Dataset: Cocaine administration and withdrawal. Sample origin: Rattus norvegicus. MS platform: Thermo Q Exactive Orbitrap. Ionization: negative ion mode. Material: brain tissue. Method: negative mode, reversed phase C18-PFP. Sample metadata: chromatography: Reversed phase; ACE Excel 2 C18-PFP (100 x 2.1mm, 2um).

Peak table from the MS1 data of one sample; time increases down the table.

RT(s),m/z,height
280,522.3,7.3e3
280,797.2,6.2e3
280,660.9,5.7e3
281,629.0,6.2e3
281,777.1,6.2e3
281,896.5,6.1e3
281,375.2,5.6e3
281,305.1,4.0e4
281,498.4,6.5e3
282,169.1,6.1e3
283,364.2,1.9e4
283,253.2,1.5e4
283,167.0,1.5e4
283,272.7,8.5e3
283,974.8,5.8e3
283,891.7,6.1e3
283,271.2,2.4e4
283,339.2,2.3e4
283,440.9,1.2e4
283,315.2,9.3e3
284,399.3,3.3e4
284,482.8,1.1e4
284,505.3,8.8e3
284,588.4,7.4e3
284,506.3,7.0e3
284,462.2,5.7e3
284,188.2,2.4e4
284,206.8,6.9e3
284,228.5,6.3e3
285,301.1,1.2e4
285,471.3,7.5e3
285,370.4,5.9e3
286,356.8,1.1e4
286,250.8,1.2e4
286,440.4,7.6e3
287,303.2,2.0e4
287,213.2,1.8e4
287,425.2,1.7e4
287,401.0,9.6e3
287,272.8,8.5e3
